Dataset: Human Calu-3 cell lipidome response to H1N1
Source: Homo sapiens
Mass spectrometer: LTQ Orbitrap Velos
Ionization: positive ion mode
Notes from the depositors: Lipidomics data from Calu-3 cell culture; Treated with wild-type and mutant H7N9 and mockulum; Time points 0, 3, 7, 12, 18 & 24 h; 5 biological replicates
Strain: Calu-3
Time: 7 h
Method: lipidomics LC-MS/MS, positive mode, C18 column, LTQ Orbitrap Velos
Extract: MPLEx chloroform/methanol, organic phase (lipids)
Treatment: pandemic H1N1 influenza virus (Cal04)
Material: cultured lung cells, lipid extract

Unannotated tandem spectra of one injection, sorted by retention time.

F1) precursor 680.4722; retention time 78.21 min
m_z = np.array([245.080, 374.338, 564.449, 595.267, 612.475, 619.964, 620.601, 622.383, 623.723, 624.539, 635.333, 636.529, 645.606, 648.481, 649.951, 652.543, 662.523, 663.612])
height = np.array([5, 8, 5, 10, 5, 12, 11, 18, 6, 43, 5, 12, 6, 9, 6, 7, 100, 34])

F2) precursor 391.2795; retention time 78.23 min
m_z = np.array([113.108, 148.990, 167.030, 261.091, 279.154, 373.309])
height = np.array([23, 77, 17, 21, 100, 6])

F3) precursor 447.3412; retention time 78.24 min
m_z = np.array([141.068, 149.019, 289.096, 307.119, 429.343, 430.380])
height = np.array([60, 7, 100, 26, 26, 6])

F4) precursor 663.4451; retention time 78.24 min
m_z = np.array([439.197, 495.259, 551.320, 607.382])
height = np.array([12, 100, 69, 18])

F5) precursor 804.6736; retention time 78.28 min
m_z = np.array([184.039, 566.578, 745.542, 786.708, 787.706])
height = np.array([100, 6, 4, 8, 5])

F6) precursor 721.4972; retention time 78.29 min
m_z = np.array([184.001, 185.029, 595.301, 661.373, 663.297, 703.558])
height = np.array([100, 13, 7, 9, 5, 15])

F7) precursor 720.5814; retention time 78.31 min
m_z = np.array([183.997, 660.325, 702.660, 703.627])
height = np.array([100, 5, 14, 7])

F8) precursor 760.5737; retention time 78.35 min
m_z = np.array([184.018, 547.372, 742.401, 743.638])
height = np.array([100, 6, 7, 5])

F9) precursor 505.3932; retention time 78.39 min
m_z = np.array([333.338, 388.269, 411.389, 417.332, 420.365, 423.367, 443.072, 445.252, 446.141, 447.285, 449.491, 459.233, 462.195, 469.371, 470.411, 487.423, 488.509, 496.770])
height = np.array([9, 5, 5, 5, 6, 6, 12, 34, 11, 44, 6, 6, 6, 10, 11, 100, 58, 34])

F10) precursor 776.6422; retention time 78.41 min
m_z = np.array([183.935, 184.951, 395.152, 511.614, 520.555, 538.388, 552.566, 564.307, 591.509, 635.715, 687.216, 700.297, 716.509, 718.383, 733.617, 740.656, 758.823, 767.350])
height = np.array([100, 12, 5, 5, 7, 13, 6, 5, 12, 11, 6, 9, 6, 6, 12, 10, 22, 6])

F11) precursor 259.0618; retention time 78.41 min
m_z = np.array([90.054, 113.070, 114.912, 116.966, 117.028, 121.027, 156.958, 157.058, 175.109, 200.897, 201.123, 203.104, 205.961, 217.015, 230.245, 240.265, 241.153, 259.062])
height = np.array([3, 2, 9, 9, 2, 3, 9, 2, 3, 2, 2, 2, 2, 13, 4, 2, 2, 100])

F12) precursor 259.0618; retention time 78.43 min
m_z = np.array([133.177, 147.051, 156.032, 157.010, 159.073, 161.096, 175.079, 187.036, 199.092, 203.147, 213.170, 214.000, 216.065, 217.132, 227.184, 231.081, 241.074, 242.114])
height = np.array([5, 10, 8, 12, 8, 7, 21, 6, 32, 13, 7, 7, 22, 16, 9, 6, 100, 31])

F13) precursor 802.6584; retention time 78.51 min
m_z = np.array([183.996, 744.039, 759.580, 784.528])
height = np.array([100, 5, 4, 9])

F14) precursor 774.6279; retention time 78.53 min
m_z = np.array([184.034, 633.828, 686.690, 731.436, 756.600, 757.645, 765.098])
height = np.array([100, 6, 5, 4, 16, 5, 7])

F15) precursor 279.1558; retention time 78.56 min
m_z = np.array([95.084, 107.084, 109.100, 121.100, 123.079, 123.115, 135.115, 149.021, 182.989, 201.044, 205.973, 206.969, 207.971, 218.905, 219.036, 222.973, 261.161, 261.217])
height = np.array([31, 18, 21, 17, 15, 15, 15, 100, 14, 18, 21, 16, 30, 21, 61, 18, 17, 23])

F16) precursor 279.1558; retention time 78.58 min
m_z = np.array([121.110, 123.157, 149.021, 159.190, 161.180, 167.097, 195.086, 204.032, 205.080, 219.063, 221.169, 233.157, 237.089, 243.200, 247.098, 261.259])
height = np.array([6, 4, 9, 5, 5, 32, 12, 7, 100, 28, 16, 12, 16, 7, 10, 63])

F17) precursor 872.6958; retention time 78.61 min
m_z = np.array([183.974, 184.918, 464.374, 465.307, 490.436, 492.406, 533.619, 575.620, 687.795, 769.641, 812.608, 813.769, 828.750, 830.472, 838.064, 854.773, 855.732, 863.088])
height = np.array([100, 6, 7, 6, 17, 9, 5, 14, 7, 5, 6, 25, 9, 8, 8, 37, 42, 7])

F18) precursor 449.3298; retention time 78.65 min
m_z = np.array([290.225, 291.280, 308.274, 311.201, 349.971, 389.029, 391.053, 393.393, 403.726, 405.237, 406.040, 407.410, 412.887, 421.448, 431.382, 432.382, 433.101, 440.748])
height = np.array([17, 12, 8, 8, 6, 50, 100, 13, 8, 14, 10, 13, 8, 11, 94, 37, 7, 25])

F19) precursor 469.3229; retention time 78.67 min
m_z = np.array([183.018, 185.131, 213.142, 311.303, 325.321, 329.228, 359.209, 360.783, 395.173, 409.333, 410.406, 411.280, 430.451, 433.372, 434.172, 451.388, 452.406, 460.491])
height = np.array([8, 11, 12, 9, 10, 34, 15, 10, 9, 61, 37, 11, 13, 14, 9, 100, 36, 17])

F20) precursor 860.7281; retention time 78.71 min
m_z = np.array([184.001, 185.068, 186.027, 492.379, 504.488, 550.026, 632.567, 678.190, 801.995, 815.998, 825.686, 830.548, 835.088, 842.566, 843.721])
height = np.array([100, 23, 9, 4, 4, 4, 4, 6, 11, 5, 4, 8, 4, 28, 11])

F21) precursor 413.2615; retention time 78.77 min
m_z = np.array([171.085, 189.061, 255.228, 269.226, 273.310, 281.157, 301.139, 313.368, 325.230, 339.169, 353.136, 355.159, 367.171, 370.193, 371.247, 377.271, 395.313, 396.357])
height = np.array([7, 5, 19, 17, 6, 6, 100, 9, 4, 5, 37, 24, 4, 6, 11, 6, 69, 7])

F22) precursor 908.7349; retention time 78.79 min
m_z = np.array([184.065, 594.466, 607.669, 625.501, 652.671, 663.759, 725.796, 823.598, 848.135, 848.926, 849.711, 873.050, 875.984, 876.965, 882.040, 890.189, 890.963, 891.909])
height = np.array([30, 5, 18, 9, 4, 4, 9, 4, 10, 19, 100, 5, 6, 5, 6, 7, 16, 5])

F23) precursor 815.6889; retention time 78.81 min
m_z = np.array([184.009, 463.283, 489.162, 587.642, 613.536, 657.216, 683.692, 685.781, 692.547, 708.276, 713.321, 756.922, 757.788, 765.635, 769.453, 773.511, 797.544, 798.525])
height = np.array([100, 7, 9, 6, 7, 6, 7, 5, 5, 6, 6, 18, 9, 6, 8, 7, 27, 19])

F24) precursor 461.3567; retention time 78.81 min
m_z = np.array([95.085, 97.100, 109.100, 121.099, 123.079, 123.115, 137.998, 149.021, 179.024, 207.962, 222.973, 223.975, 224.975, 403.222, 405.209, 457.165, 459.184, 461.363])
height = np.array([8, 7, 7, 7, 5, 7, 21, 51, 20, 6, 100, 28, 34, 10, 5, 6, 15, 14])

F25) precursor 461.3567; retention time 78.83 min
m_z = np.array([141.116, 155.101, 289.144, 290.170, 303.162, 307.148, 321.237, 401.145, 402.171, 403.169, 405.238, 407.984, 425.213, 431.153, 433.391, 443.282, 444.241, 452.297])
height = np.array([28, 10, 39, 9, 29, 18, 10, 53, 19, 80, 9, 10, 17, 18, 12, 100, 42, 30])

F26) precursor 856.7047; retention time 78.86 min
m_z = np.array([184.017, 588.684, 796.789, 797.800])
height = np.array([100, 6, 5, 6])

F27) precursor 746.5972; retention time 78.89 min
m_z = np.array([183.993, 547.424, 605.602, 728.595, 729.519])
height = np.array([100, 12, 20, 5, 7])

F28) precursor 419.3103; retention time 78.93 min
m_z = np.array([109.100, 117.068, 123.116, 131.946, 135.079, 149.021, 266.976, 318.964, 360.833, 361.174, 401.261])
height = np.array([8, 5, 7, 4, 25, 100, 7, 8, 21, 6, 6])

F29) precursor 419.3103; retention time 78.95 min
m_z = np.array([127.081, 148.991, 275.156, 293.169, 359.116, 361.242, 363.269, 401.327, 402.321])
height = np.array([52, 10, 100, 34, 14, 13, 4, 29, 11])

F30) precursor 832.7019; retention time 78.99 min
m_z = np.array([184.007, 185.141, 355.131, 773.681, 814.796])
height = np.array([100, 9, 5, 8, 6])
